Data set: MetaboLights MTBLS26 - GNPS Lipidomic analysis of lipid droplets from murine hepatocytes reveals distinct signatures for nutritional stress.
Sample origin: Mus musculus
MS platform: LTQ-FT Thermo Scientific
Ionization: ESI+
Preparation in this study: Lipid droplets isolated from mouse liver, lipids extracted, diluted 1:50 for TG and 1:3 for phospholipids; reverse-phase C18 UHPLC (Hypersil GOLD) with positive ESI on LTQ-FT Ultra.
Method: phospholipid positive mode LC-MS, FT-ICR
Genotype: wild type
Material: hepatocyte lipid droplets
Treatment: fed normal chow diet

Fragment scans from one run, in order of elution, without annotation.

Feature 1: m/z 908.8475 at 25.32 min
No.,MZ,rel. int.
1,552.4888,5
2,577.5059,11
3,578.5076,24
4,579.4974,20
5,597.5292,9
6,598.5068,12
7,603.4266,8
8,604.6951,14
9,606.3527,8
10,607.3037,11
11,608.3542,19
12,609.6037,22
13,623.1863,5
14,624.5087,25
15,625.5212,71
16,626.4575,100
17,628.5458,19
18,634.5560,20
19,635.2991,19
20,635.8155,9
21,652.4944,33
22,891.1595,5

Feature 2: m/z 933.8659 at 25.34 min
No.,MZ,rel. int.
1,575.3896,20
2,576.4681,18
3,577.4628,65
4,578.4551,32
5,579.5536,19
6,602.5123,10
7,603.4932,54
8,604.4482,27
9,605.5289,17
10,606.4947,8
11,631.5173,23
12,632.5242,27
13,633.5443,100
14,634.5619,66
15,635.6100,30
16,636.6133,17
17,658.6085,7
18,659.4946,70
19,660.5380,57
20,887.6702,6
21,915.7181,36
22,916.6252,38

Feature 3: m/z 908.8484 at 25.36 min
No.,MZ,rel. int.
1,577.2955,10
2,578.5071,20
3,579.5240,27
4,598.5397,14
5,600.4548,11
6,602.5007,7
7,604.4778,19
8,606.7138,9
9,608.4979,10
10,609.6871,16
11,623.5159,18
12,624.3942,12
13,625.4854,67
14,626.4404,100
15,627.5037,6
16,628.6411,21
17,633.3737,13
18,634.4988,18
19,635.5620,22
20,651.2509,10
21,652.5677,31
22,891.4832,7

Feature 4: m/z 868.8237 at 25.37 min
No.,MZ,rel. int.
1,579.4709,29
2,580.4987,100
3,581.4890,66

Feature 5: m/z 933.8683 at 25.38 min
No.,MZ,rel. int.
1,575.4320,28
2,576.4537,15
3,577.4514,59
4,578.4901,22
5,579.5206,14
6,602.5460,5
7,603.4339,51
8,604.4879,25
9,605.4955,18
10,631.4646,20
11,632.5109,16
12,633.5035,100
13,634.5248,49
14,635.5393,31
15,636.5416,11
16,659.5252,82
17,660.5427,35
18,661.5342,5
19,887.6425,6
20,897.6182,6
21,915.6525,37
22,916.6344,23

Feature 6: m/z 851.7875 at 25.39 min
No.,MZ,rel. int.
1,551.4177,33
2,552.4467,39
3,577.4543,80
4,578.4482,100
5,834.5112,9

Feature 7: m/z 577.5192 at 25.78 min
No.,MZ,rel. int.
1,134.9593,13
2,137.0290,8
3,148.9718,14
4,150.9786,8
5,153.1270,5
6,163.0002,8
7,164.9979,7
8,177.0369,5
9,221.0587,4
10,239.0510,35
11,247.1806,29
12,265.1643,100
13,313.1967,24
14,321.2248,16
15,503.3838,15

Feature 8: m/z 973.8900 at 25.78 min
No.,MZ,rel. int.
1,341.1311,5
2,445.4025,4
3,577.5350,59
4,604.6392,8
5,605.4487,15
6,606.9987,9
7,607.5709,26
8,625.6293,8
9,633.4050,100
10,661.6047,9
11,662.3649,7
12,691.3928,10
13,906.9577,6
14,917.4897,5
15,927.7985,70
16,945.7030,24
17,956.6188,10

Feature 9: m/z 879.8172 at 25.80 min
No.,MZ,rel. int.
1,549.4476,6
2,551.4629,5
3,577.4559,67
4,578.5016,47
5,579.4619,87
6,580.5096,6
7,597.4133,7
8,603.3900,6
9,604.4433,27
10,605.4717,100
11,606.5315,5
12,623.4454,7
13,861.4608,23

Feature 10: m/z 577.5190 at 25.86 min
No.,MZ,rel. int.
1,134.9608,9
2,137.0290,8
3,148.9917,13
4,150.9905,7
5,163.0054,7
6,165.0141,7
7,176.9852,4
8,221.0434,6
9,239.0304,26
10,247.1659,29
11,265.1369,100
12,313.2505,23
13,320.2627,4
14,321.2546,13
15,503.4276,13

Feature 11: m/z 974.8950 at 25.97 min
No.,MZ,rel. int.
1,319.2547,9
2,549.4918,8
3,577.6782,30
4,578.5256,36
5,604.7698,4
6,606.7188,9
7,607.5745,22
8,608.3831,30
9,629.5244,5
10,633.5824,50
11,634.5682,78
12,651.5822,5
13,652.4187,5
14,653.5648,11
15,662.4520,7
16,677.7183,8
17,689.5941,4
18,822.0510,6
19,879.7776,5
20,928.6454,100
21,946.8929,26
22,957.8946,26

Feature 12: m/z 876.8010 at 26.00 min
No.,MZ,rel. int.
1,575.4709,9
2,576.4387,8
3,577.4034,100
4,578.4826,4
5,579.4689,6
6,601.5104,5
7,602.5681,14
8,603.4674,62
9,858.6215,8
10,859.6176,16

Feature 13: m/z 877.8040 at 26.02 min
No.,MZ,rel. int.
1,575.4847,6
2,576.4535,7
3,577.4526,78
4,578.4596,100
5,580.4916,5
6,597.4271,12
7,603.3701,45
8,604.4886,67
9,621.5156,7
10,860.5497,24

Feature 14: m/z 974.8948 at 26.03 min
No.,MZ,rel. int.
1,339.1813,16
2,577.0848,19
3,577.5915,39
4,578.5507,77
5,601.3228,14
6,602.6409,18
7,605.5870,17
8,607.5025,9
9,608.3131,10
10,633.5057,23
11,634.6089,100
12,642.7666,11
13,647.5034,9
14,653.7751,13
15,689.6469,22
16,793.6903,11
17,926.7745,10
18,928.1859,16
19,928.7177,90
20,946.0491,11
21,946.7755,9
22,958.0837,18

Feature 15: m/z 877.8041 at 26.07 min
No.,MZ,rel. int.
1,575.3758,7
2,576.4758,10
3,577.4401,100
4,578.4684,93
5,579.5569,5
6,580.6585,5
7,595.5256,4
8,597.4828,13
9,599.5519,7
10,603.5267,46
11,604.5256,73
12,621.4370,17
13,842.5284,5
14,860.5383,28

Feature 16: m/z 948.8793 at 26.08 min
No.,MZ,rel. int.
1,265.2727,6
2,295.0389,16
3,577.1818,7
4,578.4545,6
5,579.7156,51
6,591.4115,21
7,601.3165,11
8,603.4455,100
9,623.1818,6
10,629.4116,12
11,649.4071,47
12,650.7360,22
13,660.6782,16
14,665.5399,35
15,675.5966,13
16,677.5472,22
17,678.5455,8
18,793.7273,6
19,888.6813,41
20,890.8759,13
21,913.7721,38
22,931.7641,80

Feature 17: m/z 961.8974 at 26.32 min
No.,MZ,rel. int.
1,575.4482,23
2,576.4796,17
3,577.4258,22
4,578.4716,17
5,603.4523,47
6,604.4760,40
7,605.4630,16
8,606.5082,8
9,631.4995,21
10,632.5450,18
11,633.5614,17
12,634.5728,15
13,659.4840,17
14,660.5200,26
15,661.5405,100
16,662.5488,86
17,663.5321,29
18,664.5592,25
19,687.6016,49
20,688.5676,41
21,943.6491,23
22,944.7447,33

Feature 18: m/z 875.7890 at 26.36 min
No.,MZ,rel. int.
1,491.4192,6
2,552.5446,13
3,571.6528,28
4,576.2714,11
5,576.7813,44
6,577.5630,54
7,578.4583,9
8,583.4990,15
9,593.6653,48
10,595.6443,26
11,597.4991,9
12,599.4320,15
13,601.3922,61
14,602.2942,100
15,602.9924,12
16,603.5958,29
17,604.4092,10
18,618.9119,12
19,619.6931,68
20,647.4041,60
21,840.4312,18
22,859.0833,11

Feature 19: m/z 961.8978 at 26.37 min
No.,MZ,rel. int.
1,575.4429,28
2,576.4715,10
3,577.3976,26
4,578.4564,8
5,602.5141,6
6,603.4658,49
7,604.4979,21
8,605.5196,13
9,631.5257,25
10,632.5265,8
11,633.5316,16
12,634.5482,5
13,659.4825,14
14,660.5084,16
15,661.5469,100
16,662.5605,43
17,663.5657,26
18,664.5529,13
19,687.5321,44
20,688.5146,18
21,943.6041,29
22,944.5298,17

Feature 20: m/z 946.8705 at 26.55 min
No.,MZ,rel. int.
1,339.3592,9
2,537.4592,8
3,575.4711,54
4,577.4297,19
5,578.3610,12
6,589.5740,18
7,591.4492,37
8,601.6456,87
9,603.5118,70
10,617.6513,10
11,619.6890,7
12,625.5399,14
13,631.5911,15
14,647.6432,100
15,649.7004,51
16,659.7314,27
17,661.6386,17
18,673.5673,39
19,675.7441,25
20,900.8233,33
21,918.7228,9
22,929.7173,82

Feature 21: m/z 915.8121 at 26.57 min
No.,MZ,rel. int.
1,403.4166,12
2,431.2727,6
3,529.4050,14
4,574.4106,13
5,592.6364,7
6,601.2728,7
7,602.5095,34
8,603.5955,24
9,607.5455,5
10,608.5455,5
11,631.5911,29
12,633.4731,50
13,635.6364,5
14,636.6373,24
15,656.7273,5
16,657.8066,22
17,658.6313,63
18,659.6218,100
19,677.3304,16
20,846.4546,6
21,887.5455,6
22,897.8411,54

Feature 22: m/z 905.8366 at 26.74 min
No.,MZ,rel. int.
1,313.1722,5
2,574.9568,7
3,575.5308,18
4,576.4437,34
5,577.5589,39
6,578.5078,49
7,599.5427,12
8,601.5687,9
9,603.4587,36
10,604.4638,45
11,605.5509,33
12,606.4973,100
13,607.5553,13
14,608.5165,23
15,621.2606,9
16,623.4188,59
17,625.5402,32
18,631.5876,43
19,632.4601,93
20,634.7654,12
21,649.3971,10
22,888.5986,43

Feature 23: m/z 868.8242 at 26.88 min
No.,MZ,rel. int.
1,579.5103,37
2,580.5161,100
3,581.4885,48

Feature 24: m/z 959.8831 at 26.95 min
No.,MZ,rel. int.
1,575.4918,5
2,576.4448,13
3,601.4923,35
4,602.4746,42
5,603.4173,26
6,604.4201,46
7,629.4896,9
8,630.4052,15
9,631.5030,8
10,632.4777,18
11,657.5606,6
12,658.5827,9
13,659.5077,47
14,660.5328,100
15,661.5620,21
16,662.5699,45
17,685.6789,8
18,686.6709,19
19,924.4736,10
20,941.6813,9
21,942.6192,100

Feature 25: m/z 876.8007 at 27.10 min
No.,MZ,rel. int.
1,575.4092,7
2,576.5272,9
3,577.4340,100
4,578.4515,6
5,579.5427,9
6,601.4966,6
7,602.5015,11
8,603.4749,66
9,858.5887,4
10,859.5223,23

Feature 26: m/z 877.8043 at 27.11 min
No.,MZ,rel. int.
1,575.4543,9
2,576.4844,6
3,577.4382,100
4,578.4312,78
5,579.3533,4
6,580.5765,4
7,595.5576,5
8,597.4110,12
9,602.4948,5
10,603.4282,63
11,604.4721,60
12,621.4966,8
13,859.6369,12
14,860.5620,28

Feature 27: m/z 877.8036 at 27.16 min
No.,MZ,rel. int.
1,575.4454,12
2,576.5120,7
3,577.4902,100
4,578.4154,94
5,579.4831,4
6,580.4417,6
7,597.4210,11
8,602.3962,5
9,603.4335,73
10,604.4738,66
11,621.5668,10
12,859.7104,11
13,860.5721,27

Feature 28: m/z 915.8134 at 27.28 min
No.,MZ,rel. int.
1,549.4658,35
2,574.6880,23
3,575.5593,99
4,600.5842,18
5,601.5838,20
6,602.5306,48
7,603.5084,51
8,614.6323,19
9,616.7286,36
10,630.5046,43
11,631.4426,18
12,633.3823,17
13,635.7698,19
14,657.4973,20
15,658.5278,48
16,659.6428,99
17,687.7372,20
18,869.7157,56
19,880.5530,17
20,896.8258,17
21,897.5968,72
22,898.6251,100

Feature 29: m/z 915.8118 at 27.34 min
No.,MZ,rel. int.
1,549.5251,23
2,551.6411,19
3,574.4114,63
4,575.5692,78
5,601.5385,40
6,602.4552,62
7,603.6201,61
8,615.6816,21
9,618.3712,22
10,630.5623,33
11,631.4197,50
12,632.4614,29
13,633.4963,26
14,635.5365,25
15,642.4621,18
16,657.4422,20
17,658.5079,67
18,659.6238,100
19,661.5688,32
20,869.5209,54
21,898.1652,25
22,898.6996,82

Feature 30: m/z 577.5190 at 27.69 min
No.,MZ,rel. int.
1,134.9607,13
2,137.0042,6
3,148.9623,11
4,150.9704,8
5,163.1683,6
6,165.1269,7
7,221.1832,5
8,239.0422,30
9,247.1705,34
10,265.1625,100
11,313.2050,23
12,319.2045,4
13,321.2085,14
14,503.3909,11

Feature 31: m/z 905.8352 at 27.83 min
No.,MZ,rel. int.
1,575.4372,34
2,576.4585,31
3,577.4215,54
4,578.5299,31
5,599.5261,8
6,601.3595,10
7,603.3955,46
8,604.5070,56
9,605.5394,100
10,606.5385,72
11,607.5953,26
12,608.5842,26
13,621.5741,6
14,623.4574,72
15,624.5137,6
16,625.4275,29
17,631.4781,90
18,632.4680,72
19,633.4919,7
20,649.4670,18
21,887.5392,24
22,888.6385,35

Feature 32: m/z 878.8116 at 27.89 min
No.,MZ,rel. int.
1,575.5020,5
2,576.4611,7
3,577.4426,68
4,578.4566,100
5,579.4529,36
6,580.4455,5
7,597.4470,8
8,598.4153,5
9,603.4846,28
10,604.4736,68
11,605.4585,32
12,621.4146,6
13,860.5536,21
14,861.6046,10

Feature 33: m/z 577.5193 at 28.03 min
No.,MZ,rel. int.
1,135.0699,12
2,136.9870,5
3,149.0227,12
4,150.9880,8
5,163.1199,8
6,165.1158,5
7,177.1209,4
8,221.1694,4
9,239.0462,32
10,247.1795,33
11,265.1493,100
12,313.1978,26
13,320.2141,7
14,321.2164,16
15,503.4000,14

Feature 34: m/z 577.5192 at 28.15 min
No.,MZ,rel. int.
1,134.9564,10
2,136.9625,7
3,148.9890,12
4,150.9676,9
5,163.0235,7
6,165.0228,6
7,177.0977,4
8,239.0410,28
9,247.1814,28
10,265.1700,100
11,297.2766,4
12,313.1846,25
13,321.2385,18
14,503.3788,14

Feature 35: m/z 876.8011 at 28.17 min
No.,MZ,rel. int.
1,575.4207,10
2,576.5318,11
3,577.4308,100
4,578.4783,9
5,579.5206,7
6,601.3930,6
7,602.3905,17
8,603.4641,62
9,858.5121,6
10,859.5062,25

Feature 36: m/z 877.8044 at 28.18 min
No.,MZ,rel. int.
1,575.4600,7
2,576.5028,8
3,577.4208,100
4,578.4589,70
5,579.4890,5
6,597.3718,10
7,603.4581,65
8,604.4882,44
9,621.4789,8
10,859.5809,12
11,860.5280,22

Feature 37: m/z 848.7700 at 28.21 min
No.,MZ,rel. int.
1,549.5233,36
2,551.4349,25
3,575.4411,100
4,577.4296,35
5,603.5362,6
6,831.6153,10

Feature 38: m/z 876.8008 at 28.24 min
No.,MZ,rel. int.
1,575.4479,11
2,576.4727,12
3,577.4575,100
4,578.4400,8
5,579.4512,7
6,601.4917,6
7,602.5393,20
8,603.4844,71
9,858.5898,14
10,859.6096,25

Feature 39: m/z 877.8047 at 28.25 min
No.,MZ,rel. int.
1,575.4394,7
2,576.5065,6
3,577.4454,100
4,578.4727,49
5,579.4325,6
6,597.5353,5
7,602.5779,5
8,603.4550,66
9,604.4668,33
10,621.4260,5
11,859.6534,19
12,860.5834,14

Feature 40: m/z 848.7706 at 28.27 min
No.,MZ,rel. int.
1,549.5202,36
2,551.5515,30
3,575.4181,100
4,577.5073,40
5,603.5452,6
6,831.7106,15

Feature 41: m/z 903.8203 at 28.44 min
No.,MZ,rel. int.
1,575.4957,7
2,576.5300,10
3,578.6795,7
4,597.5046,6
5,599.4212,10
6,601.5399,17
7,602.4853,18
8,603.4220,50
9,604.4695,100
10,605.6078,16
11,606.5515,19
12,621.3523,21
13,623.4768,25
14,629.5656,9
15,630.5404,35
16,647.4767,24
17,868.5675,10
18,885.4381,5
19,886.6130,47

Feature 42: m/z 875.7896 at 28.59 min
No.,MZ,rel. int.
1,528.5890,6
2,575.4921,32
3,576.4612,69
4,577.5670,40
5,578.5465,35
6,595.3688,13
7,595.8746,7
8,597.1889,20
9,597.8566,7
10,601.3716,48
11,601.9319,5
12,602.5109,100
13,603.2515,5
14,604.2784,8
15,619.2136,9
16,621.4260,11
17,631.5224,4
18,840.6552,7
19,858.6494,71

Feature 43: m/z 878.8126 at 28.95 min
No.,MZ,rel. int.
1,575.4957,5
2,576.4794,7
3,577.4755,59
4,578.4688,100
5,579.4805,23
6,580.5312,5
7,597.4363,6
8,603.4714,30
9,604.4904,61
10,605.4680,19
11,621.4521,5
12,860.5102,19
13,861.5684,6

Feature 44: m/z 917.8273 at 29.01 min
No.,MZ,rel. int.
1,551.5073,9
2,552.5455,5
3,577.5209,43
4,578.3636,5
5,588.6935,11
6,601.4545,4
7,603.7708,8
8,604.4917,9
9,605.7273,6
10,617.5784,34
11,618.5760,85
12,620.5479,21
13,632.5458,18
14,644.6388,22
15,661.4421,19
16,687.7182,18
17,815.5919,9
18,857.5837,8
19,872.0413,32
20,899.8254,35
21,900.6356,100

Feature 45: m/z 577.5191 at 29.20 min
No.,MZ,rel. int.
1,134.9644,12
2,137.0923,6
3,148.9866,12
4,151.0083,7
5,163.0817,7
6,165.0448,7
7,221.1055,5
8,239.0534,31
9,247.1736,27
10,265.1797,100
11,313.2348,24
12,319.2326,5
13,320.2197,6
14,321.2000,18
15,503.4395,13

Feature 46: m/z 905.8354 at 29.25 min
No.,MZ,rel. int.
1,575.4982,28
2,576.5539,38
3,577.4658,48
4,578.5005,53
5,579.5872,5
6,601.4456,15
7,603.5146,49
8,604.5068,48
9,605.4835,70
10,606.5140,87
11,607.5893,29
12,608.5151,35
13,621.5229,8
14,623.4465,67
15,625.4319,32
16,631.4980,64
17,632.4805,100
18,633.6165,5
19,634.5555,5
20,649.5695,15
21,887.5775,15
22,888.6693,45

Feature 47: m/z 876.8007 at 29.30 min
No.,MZ,rel. int.
1,575.3767,7
2,576.4986,9
3,577.4402,100
4,578.4561,7
5,579.4536,9
6,601.5126,6
7,602.4804,15
8,603.4589,66
9,858.5912,5
10,859.5221,29

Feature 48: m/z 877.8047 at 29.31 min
No.,MZ,rel. int.
1,575.4679,8
2,576.5513,7
3,577.4795,100
4,578.4474,69
5,579.4681,5
6,597.3906,9
7,602.5588,7
8,603.4632,65
9,604.4887,43
10,621.4359,11
11,859.5112,15
12,860.5330,21

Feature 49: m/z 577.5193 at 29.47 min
No.,MZ,rel. int.
1,135.0177,13
2,137.0942,7
3,148.9923,14
4,151.0362,11
5,163.0379,9
6,165.1099,6
7,239.0952,30
8,247.1372,29
9,263.1090,5
10,265.1715,100
11,313.2101,28
12,319.2680,4
13,320.1736,6
14,321.2207,18
15,503.3727,13

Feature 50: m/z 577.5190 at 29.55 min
No.,MZ,rel. int.
1,135.0961,13
2,137.0341,6
3,149.0425,12
4,151.0647,7
5,163.1113,9
6,165.1493,8
7,221.0855,5
8,239.0547,34
9,247.1869,28
10,265.1577,100
11,313.1663,26
12,320.2074,7
13,321.2189,16
14,503.4099,14

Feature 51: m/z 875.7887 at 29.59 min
No.,MZ,rel. int.
1,571.6330,8
2,573.6464,16
3,575.5621,40
4,576.5822,48
5,577.4989,23
6,578.4321,59
7,591.6826,6
8,593.4753,8
9,595.3840,17
10,597.5585,7
11,601.5703,55
12,602.4502,100
13,603.3600,11
14,604.4655,23
15,619.3978,7
16,621.5725,18
17,629.3425,9
18,829.9642,14
19,840.5270,18
20,858.6158,79

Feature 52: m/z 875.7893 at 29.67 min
No.,MZ,rel. int.
1,575.5153,19
2,576.3894,46
3,577.5560,15
4,578.5187,41
5,595.5173,6
6,597.4964,9
7,601.4503,36
8,602.4288,100
9,604.3438,4
10,841.0112,6
11,858.6056,57

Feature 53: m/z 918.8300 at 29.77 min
No.,MZ,rel. int.
1,443.0463,10
2,552.7369,20
3,577.5754,44
4,589.6447,16
5,591.5820,47
6,600.3992,13
7,602.6791,11
8,603.5455,6
9,606.2358,13
10,621.7836,43
11,631.5455,5
12,633.4983,12
13,645.6624,47
14,647.5938,12
15,748.6364,7
16,759.9528,15
17,850.0551,13
18,850.6658,36
19,872.4072,13
20,901.5464,100
21,902.1199,17

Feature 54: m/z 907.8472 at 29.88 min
No.,MZ,rel. int.
1,577.5258,20
2,578.5312,37
3,597.4556,14
4,603.5059,17
5,605.5994,13
6,606.4252,6
7,607.5950,14
8,608.5674,22
9,623.5673,14
10,624.5516,11
11,625.5171,100
12,627.4935,15
13,633.4796,11
14,634.5578,40
15,651.5018,26
16,653.4095,4

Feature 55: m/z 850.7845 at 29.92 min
No.,MZ,rel. int.
1,551.5518,28
2,576.4842,7
3,577.4307,100
4,579.6575,4
5,833.4323,12

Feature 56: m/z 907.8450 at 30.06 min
No.,MZ,rel. int.
1,575.7028,5
2,577.4065,12
3,578.6085,15
4,597.4722,12
5,599.5294,6
6,603.5527,19
7,605.6575,5
8,606.3779,4
9,608.6050,13
10,623.4742,23
11,624.4427,7
12,625.5027,100
13,626.5740,12
14,627.5781,20
15,633.5999,15
16,634.5405,31
17,651.4055,29

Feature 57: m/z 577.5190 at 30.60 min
No.,MZ,rel. int.
1,134.9819,13
2,137.1100,5
3,149.0047,10
4,150.9901,7
5,163.0345,8
6,165.0624,7
7,177.1762,4
8,221.1529,5
9,239.0633,29
10,247.1650,27
11,263.1672,5
12,265.1572,100
13,313.2182,28
14,320.2255,5
15,321.1829,16
16,503.3485,11

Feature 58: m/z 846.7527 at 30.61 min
No.,MZ,rel. int.
1,201.8528,6
2,549.4797,26
3,551.5695,20
4,575.4728,100
5,577.5198,13

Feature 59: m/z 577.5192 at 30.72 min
No.,MZ,rel. int.
1,135.0866,10
2,137.1048,7
3,149.0167,14
4,151.1192,7
5,163.0532,8
6,165.0630,8
7,221.2135,4
8,239.0388,30
9,247.1593,30
10,264.1099,4
11,265.1582,100
12,297.3089,4
13,313.2088,31
14,320.2179,7
15,321.3356,16
16,503.4213,14
17,508.8809,5

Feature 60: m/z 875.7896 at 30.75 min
No.,MZ,rel. int.
1,476.2069,12
2,551.1328,4
3,575.4038,43
4,576.5275,72
5,577.2946,15
6,578.4662,39
7,591.8682,4
8,595.5957,18
9,597.2706,7
10,601.3744,31
11,602.4946,100
12,604.4786,9
13,619.5410,10
14,621.6343,9
15,774.5880,5
16,807.8533,12
17,831.3076,4
18,840.6233,7
19,858.7454,69

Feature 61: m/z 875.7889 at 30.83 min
No.,MZ,rel. int.
1,575.6157,47
2,576.4056,52
3,577.4296,37
4,578.0497,11
5,578.5713,32
6,595.5624,60
7,599.4161,9
8,601.6242,18
9,602.5317,100
10,619.4754,75
11,621.5353,36
12,763.5016,9
13,841.5455,4
14,858.7456,59

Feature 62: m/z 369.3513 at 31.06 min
No.,MZ,rel. int.
1,109.0790,20
2,134.9677,68
3,146.9939,76
4,149.1155,43
5,161.1257,66
6,175.1479,39
7,189.0013,50
8,203.0655,67
9,215.0977,45
10,219.1976,28
11,229.1970,40
12,233.1268,72
13,243.1427,100
14,247.2619,34
15,257.2545,47
16,259.2644,64
17,273.1645,37
18,285.2348,23
19,287.2458,56
20,300.9441,21
21,313.2166,23
22,350.9214,74

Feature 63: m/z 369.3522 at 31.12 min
No.,MZ,rel. int.
1,109.0187,30
2,135.0057,72
3,147.0033,72
4,148.9935,42
5,161.0432,79
6,175.1339,40
7,189.0450,55
8,203.1721,57
9,215.1825,36
10,219.0828,26
11,229.2358,37
12,233.1592,71
13,243.1377,100
14,247.1445,22
15,257.1798,54
16,259.2662,68
17,273.2606,44
18,281.0904,23
19,287.2048,48
20,300.8950,23
21,313.1993,25
22,350.9019,49
